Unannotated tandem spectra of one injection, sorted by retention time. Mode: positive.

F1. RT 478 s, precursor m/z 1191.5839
155.093 12
277.118 6
382.187 5
399.213 52
1191.578 100

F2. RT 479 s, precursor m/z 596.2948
86.096 100
110.071 98
155.092 84
217.134 11
249.123 58
263.102 13
277.118 44
302.160 9
382.187 17
390.202 9
394.707 82
399.214 82
404.181 21
596.293 26

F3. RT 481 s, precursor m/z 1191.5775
155.092 12
382.188 5
399.214 58
680.294 3
1191.579 100

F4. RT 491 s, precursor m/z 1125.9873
86.096 84
136.075 100
171.058 3
185.164 42
213.159 44
215.139 17
284.124 7
326.244 15
403.197 6
1098.474 4
1119.745 7
1121.739 6
1122.490 7

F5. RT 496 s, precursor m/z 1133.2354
86.096 96
185.165 100
213.160 79
326.243 17
1126.490 18
1126.993 13

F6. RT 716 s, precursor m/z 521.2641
104.107 6
184.073 100

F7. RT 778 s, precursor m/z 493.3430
86.096 14
104.106 61
184.073 100
196.072 5
493.345 8

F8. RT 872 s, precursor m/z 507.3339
86.096 11
104.106 100
124.999 10
184.072 36

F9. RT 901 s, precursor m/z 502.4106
81.069 4
236.149 100
361.273 42
502.409 61

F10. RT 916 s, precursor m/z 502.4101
81.069 4
105.069 3
236.149 100
361.274 27
502.409 56

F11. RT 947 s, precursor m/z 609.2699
81.070 4
184.073 18
305.248 19
550.258 9
609.269 100

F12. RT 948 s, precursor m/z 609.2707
95.085 4
184.073 12
305.247 18
550.257 9
609.269 100

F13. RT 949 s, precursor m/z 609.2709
93.070 4
121.102 5
184.073 17
305.247 19
550.257 8
609.269 100

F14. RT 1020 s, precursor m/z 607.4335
81.069 60
95.085 58
119.085 74
133.101 51
147.116 50
161.131 58
184.073 100
239.180 38
257.189 46

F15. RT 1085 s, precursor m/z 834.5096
86.096 3
104.107 3
124.999 3
137.059 15
165.091 1
184.073 100
249.185 13
277.179 67
617.476 9
649.501 9
802.483 6
832.583 4
834.510 31

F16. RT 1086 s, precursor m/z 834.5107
86.096 3
137.059 16
184.073 100
249.184 14
277.179 70
617.476 10
649.502 8
802.483 8
834.510 32

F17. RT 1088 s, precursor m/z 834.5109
86.096 3
137.059 14
146.981 1
184.073 100
231.174 5
249.185 12
277.180 58
341.306 3
617.478 7
649.504 7
802.483 7
834.511 25

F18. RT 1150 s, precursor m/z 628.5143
81.069 5
85.028 63
145.049 22
628.513 100

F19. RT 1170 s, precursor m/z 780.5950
86.096 4
124.999 3
184.073 100
196.073 8
474.379 6
524.359 7
762.587 15
780.596 17

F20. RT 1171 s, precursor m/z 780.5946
86.096 3
124.999 2
184.073 100
196.073 7
474.379 8
524.358 10
762.586 19
780.596 21

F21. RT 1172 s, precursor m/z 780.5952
86.096 3
124.999 2
184.072 100
236.148 8
474.379 9
524.359 10
762.586 21
780.596 22

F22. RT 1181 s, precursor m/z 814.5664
86.096 8
184.073 100
236.149 3
760.572 4
811.603 10
814.568 27

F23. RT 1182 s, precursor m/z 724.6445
85.028 6
460.400 71
724.644 100

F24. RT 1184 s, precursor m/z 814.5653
104.107 13
184.073 100
474.379 3
811.601 10
814.567 26

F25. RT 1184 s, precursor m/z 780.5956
86.096 4
124.999 3
184.072 100
196.073 10
236.148 10
456.368 2
474.379 10
524.358 9
762.587 21
780.595 14

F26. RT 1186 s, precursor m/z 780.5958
86.096 4
124.999 3
184.073 100
196.073 11
236.149 10
474.379 12
524.359 10
762.586 32
780.595 20

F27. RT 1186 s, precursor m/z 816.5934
104.106 38
184.073 100
236.149 5
760.569 4
814.568 36
816.596 55

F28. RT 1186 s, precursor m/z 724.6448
85.029 5
460.400 67
724.643 100

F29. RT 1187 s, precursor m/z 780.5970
86.096 3
124.999 3
184.073 100
196.073 13
236.148 9
474.380 12
524.359 10
762.586 34
780.595 17

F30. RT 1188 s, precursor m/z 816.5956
104.107 45
146.982 16
184.073 100
474.378 5
814.569 26
816.595 60

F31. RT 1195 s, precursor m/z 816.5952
73.027 2
104.106 76
132.101 31
146.982 7
184.073 81
798.587 10
814.571 19
816.596 100

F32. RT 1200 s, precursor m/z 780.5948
86.096 4
124.999 3
184.073 100
196.073 28
236.149 7
474.379 7
524.358 5
762.587 22
780.591 8

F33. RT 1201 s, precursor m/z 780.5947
86.096 3
124.999 3
184.073 100
196.073 25
236.149 5
474.379 6
524.359 5
762.586 25
780.591 10

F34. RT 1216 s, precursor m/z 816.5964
104.106 100
132.101 33
184.073 49
305.210 3
798.587 10
814.578 8
816.596 75

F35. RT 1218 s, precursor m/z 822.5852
104.106 83
132.101 27
184.073 100
494.350 1
820.570 21
822.586 70

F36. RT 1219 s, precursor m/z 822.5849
104.106 100
132.101 33
184.073 90
494.350 2
820.571 18
822.586 91

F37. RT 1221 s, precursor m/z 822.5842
104.106 88
132.101 30
184.072 63
820.571 8
822.586 100

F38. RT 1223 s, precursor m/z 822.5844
86.096 4
104.106 87
132.101 29
178.107 4
184.073 47
820.574 2
822.585 100

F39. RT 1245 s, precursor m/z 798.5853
86.096 5
104.106 24
132.101 9
184.073 100
796.618 10
798.586 17

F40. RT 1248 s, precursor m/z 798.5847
86.096 4
104.106 24
132.101 7
184.073 100
796.619 15
798.587 24

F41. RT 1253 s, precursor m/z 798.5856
86.096 4
104.106 26
132.101 8
184.073 100
796.618 14
798.586 26

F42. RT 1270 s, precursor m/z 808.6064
144.101 5
184.073 44
522.378 48
808.607 100

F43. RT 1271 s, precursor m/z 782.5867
98.095 5
184.073 100
782.592 20

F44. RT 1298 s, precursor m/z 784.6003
86.095 3
184.073 100
236.149 12
784.604 40

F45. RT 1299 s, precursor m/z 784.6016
86.095 3
184.073 100
236.149 16
784.603 50

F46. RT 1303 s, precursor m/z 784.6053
86.096 3
184.073 100
236.149 19
498.379 10
784.605 67

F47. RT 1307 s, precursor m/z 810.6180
86.096 4
184.073 100
236.148 23
808.608 18
810.619 61

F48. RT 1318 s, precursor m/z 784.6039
86.095 2
184.073 100
236.149 21
498.381 7
500.394 12
520.363 5
784.608 67

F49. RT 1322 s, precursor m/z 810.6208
86.095 3
184.073 100
236.149 23
522.378 16
810.621 82

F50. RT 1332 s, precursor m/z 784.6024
86.096 3
184.072 100
196.072 8
236.149 13
500.395 10
784.604 45

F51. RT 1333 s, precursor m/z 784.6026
86.096 5
124.999 2
184.073 100
196.072 6
236.148 14
520.363 5
784.605 47

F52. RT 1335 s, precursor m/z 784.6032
86.096 3
184.072 100
236.149 14
784.604 55

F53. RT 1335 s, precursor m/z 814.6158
104.106 11
184.073 42
236.147 5
811.623 9
814.617 100

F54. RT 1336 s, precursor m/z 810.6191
86.096 4
184.072 100
236.148 13
522.380 13
524.393 9
810.621 51

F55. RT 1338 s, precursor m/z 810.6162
104.107 4
184.073 100
236.148 16
810.622 57

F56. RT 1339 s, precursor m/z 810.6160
104.106 5
184.072 100
236.148 12
810.621 53

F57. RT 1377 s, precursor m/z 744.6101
86.096 4
184.073 100
460.400 33
744.612 59

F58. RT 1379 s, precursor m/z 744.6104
144.101 5
184.073 75
460.399 75
744.611 100

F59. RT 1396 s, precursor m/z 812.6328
86.095 4
184.073 100
236.150 7
810.600 12
812.635 31

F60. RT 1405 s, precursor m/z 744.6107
144.101 5
162.112 4
184.073 18
460.400 100
744.613 58

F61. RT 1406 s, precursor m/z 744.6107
144.101 5
184.073 19
386.363 1
460.399 100
744.612 67

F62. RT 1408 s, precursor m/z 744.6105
144.101 5
184.073 20
460.400 100
461.403 26
744.612 62

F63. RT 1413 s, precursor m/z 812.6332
86.096 3
184.073 100
236.149 7
810.600 12
812.636 31

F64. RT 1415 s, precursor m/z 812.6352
86.096 3
184.073 100
236.149 7
810.599 14
812.636 25

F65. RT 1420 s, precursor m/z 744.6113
86.096 3
144.101 3
184.073 100
460.400 71
742.575 4
744.612 70

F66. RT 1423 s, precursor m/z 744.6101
86.096 3
144.101 3
184.073 100
460.400 42
742.574 4
744.612 47

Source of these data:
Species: Orbicella faveolata
Mass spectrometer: impact II
Study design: Extracts of the stony coral Orbicella faveolata collected in the field at several reef sites and seasons, comparing corals healthy or affected by stony coral tissue loss disease (SCTLD). Some diseased corals were treated with amoxicillin, epoxy or both. The study explores metabolome differences linked to disease state and treatment.
Preparation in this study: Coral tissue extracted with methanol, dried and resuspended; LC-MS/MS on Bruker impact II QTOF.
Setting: ECA
Material: coral tissue extract
Time: Summer
Study: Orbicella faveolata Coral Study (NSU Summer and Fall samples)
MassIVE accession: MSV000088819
